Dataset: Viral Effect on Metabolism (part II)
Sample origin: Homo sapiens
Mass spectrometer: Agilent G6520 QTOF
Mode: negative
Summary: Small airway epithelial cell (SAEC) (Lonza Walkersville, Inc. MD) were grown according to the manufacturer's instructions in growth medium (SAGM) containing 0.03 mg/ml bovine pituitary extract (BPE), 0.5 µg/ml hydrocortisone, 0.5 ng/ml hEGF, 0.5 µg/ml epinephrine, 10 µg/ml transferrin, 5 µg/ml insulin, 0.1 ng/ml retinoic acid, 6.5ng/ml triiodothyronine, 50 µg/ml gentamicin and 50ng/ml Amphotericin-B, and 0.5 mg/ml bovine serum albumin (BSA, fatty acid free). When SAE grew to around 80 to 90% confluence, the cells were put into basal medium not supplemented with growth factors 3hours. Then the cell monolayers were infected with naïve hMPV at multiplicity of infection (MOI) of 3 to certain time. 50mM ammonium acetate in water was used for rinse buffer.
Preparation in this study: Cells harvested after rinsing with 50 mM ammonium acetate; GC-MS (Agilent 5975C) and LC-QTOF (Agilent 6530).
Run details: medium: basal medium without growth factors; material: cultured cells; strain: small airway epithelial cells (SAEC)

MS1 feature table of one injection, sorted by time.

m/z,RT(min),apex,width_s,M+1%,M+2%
234.048,33.13,1.4e3,8,-,-
390.248,33.13,1.4e3,21,-,-
287.045,33.13,1.4e3,32,-,-
156.951,33.13,1.3e3,13,-,-
294.182,33.15,2.1e3,80,-,-
326.022,33.16,1.4e3,29,-,-
434.288,33.20,1.5e3,17,-,-
234.052,33.21,1.4e3,18,-,-
475.294,33.23,1.4e3,9,-,-
195.045,33.25,1.4e3,6,-,-
326.025,33.28,1.1e3,43,-,-
341.029,33.30,2.3e3,95,-,-
462.279,33.30,1.2e3,14,-,-
286.913,33.30,1.2e3,96,-,-
635.366,33.30,1.2e3,67,-,-
434.284,33.35,1.6e3,7,-,-
285.261,33.35,1.2e3,31,-,-
212.075,33.35,1.2e3,13,-,-
341.026,33.41,2.3e3,10,-,-
254.076,33.41,1.4e3,9,-,-
210.923,33.41,1.2e3,16,-,-
347.087,33.43,1.4e3,15,-,-
455.125,33.43,1.1e3,14,-,-
195.042,33.45,1.5e3,22,-,-
449.280,33.45,1.3e3,10,-,-
156.947,33.45,1.2e3,11,-,-
309.006,33.45,1.1e3,14,-,-
366.108,33.46,1.4e3,14,-,-
289.109,33.46,1.3e3,9,-,-
463.282,33.46,1.2e3,21,-,-
275.219,33.48,1.4e3,19,-,-
315.256,33.48,1.1e3,5,-,-
277.057,33.51,1.6e3,39,-,-
369.103,33.51,1.4e3,15,-,-
372.110,33.53,1.3e3,43,-,-
377.193,33.53,1.3e3,15,-,-
315.251,33.55,1.4e3,50,-,-
301.074,33.55,1.2e3,41,-,-
369.099,33.56,1.6e3,32,-,-
361.192,33.58,1.3e3,18,-,-
250.032,33.60,1.4e3,32,-,-
287.047,33.60,1.3e3,13,-,-
404.231,33.60,1.3e3,119,-,-
117.003,33.60,1.1e3,14,-,-
423.093,33.61,1.4e3,8,-,-
275.218,33.63,1.5e3,31,-,-
462.279,33.63,1.2e3,12,-,-
248.050,33.65,2.1e3,116,-,-
390.252,33.65,1.4e3,20,-,-
258.921,33.65,1.3e3,16,-,-
344.999,33.66,1.7e3,13,-,-
365.254,33.66,1.6e3,18,-,-
434.288,33.68,1.3e3,19,-,-
257.049,33.68,1.1e3,15,-,-
129.090,33.71,1.2e3,12,-,-
250.037,33.73,1.1e3,8,-,-
210.921,33.76,1.2e3,13,-,-
195.042,33.80,1.5e3,24,-,-
156.948,33.81,1.2e3,11,-,-
289.115,33.83,1.4e3,24,-,-
347.087,33.83,1.2e3,13,-,-
459.307,33.85,1.5e3,29,-,-
208.935,33.86,1.7e3,103,-,-
234.050,33.86,1.5e3,35,-,-
489.288,33.86,1.3e3,11,-,-
391.236,33.86,1.1e3,7,-,-
366.153,33.90,1.2e3,11,-,-
156.951,33.90,1.2e3,10,-,-
345.001,33.95,1.7e3,49,-,-
444.973,33.95,1.7e3,100,-,-
377.188,33.95,1.5e3,73,-,-
463.287,33.95,1.2e3,35,-,-
449.279,33.95,1.2e3,17,-,-
285.259,33.95,1.2e3,19,-,-
365.250,33.98,1.5e3,38,-,-
391.230,33.98,1.2e3,7,-,-
138.941,34.00,1.3e3,66,-,-
390.246,34.01,1.3e3,42,-,-
446.270,34.01,1.3e3,39,-,-
434.286,34.03,1.4e3,8,-,-
441.109,34.03,1.1e3,35,-,-
185.154,34.05,1.2e3,22,-,-
301.070,34.05,1.1e3,25,-,-
234.051,34.08,1.5e3,15,-,-
255.025,34.10,2.1e3,115,-,-
423.096,34.10,1.1e3,19,-,-
475.297,34.13,1.4e3,60,-,-
178.048,34.13,1.2e3,34,-,-
269.247,34.15,1.8e3,48,-,-
286.913,34.16,1.2e3,16,-,-
462.278,34.16,1.1e3,23,-,-
487.286,34.18,1.1e3,25,-,-
248.053,34.21,1.9e3,4,-,-
449.278,34.23,1.3e3,11,-,-
258.922,34.23,1.2e3,39,-,-
285.257,34.23,1.2e3,10,-,-
212.073,34.23,1.1e3,72,-,-
341.029,34.25,2.1e3,21,-,-
156.949,34.26,1.3e3,14,-,-
234.048,34.30,1.7e3,37,-,-
417.256,34.31,1.1e3,15,-,-
178.985,34.31,1.1e3,36,-,-
194.986,34.33,1.5e3,74,-,-
441.112,34.33,1.2e3,22,-,-
446.266,34.33,1.1e3,10,-,-
391.236,34.35,1.6e3,9,-,-
365.256,34.35,1.4e3,7,-,-
473.278,34.36,1.3e3,7,-,-
297.155,34.36,1.1e3,8,-,-
289.119,34.41,1.5e3,9,-,-
285.261,34.41,1.3e3,29,-,-
287.046,34.41,1.2e3,11,-,-
352.856,34.45,1.2e3,112,-,-
344.994,34.48,1.5e3,20,-,-
250.035,34.60,1.3e3,26,-,-
250.980,34.60,1.2e3,8,-,-
277.052,34.60,1.2e3,7,-,-
326.022,34.61,1.3e3,22,-,-
609.364,34.61,1.1e3,46,-,-
244.986,34.63,1.3e3,19,-,-
311.169,34.71,2.1e3,101,-,-
339.200,34.71,1.2e3,11,-,-
449.280,34.71,1.2e3,14,-,-
261.128,34.73,1.2e3,7,-,-
277.057,34.75,1.2e3,10,-,-
119.137,34.78,1.4e3,5,-,-
269.249,34.80,1.5e3,14,-,-
377.190,34.83,1.5e3,28,-,-
194.988,34.83,1.2e3,10,-,-
489.299,34.86,1.2e3,11,-,-
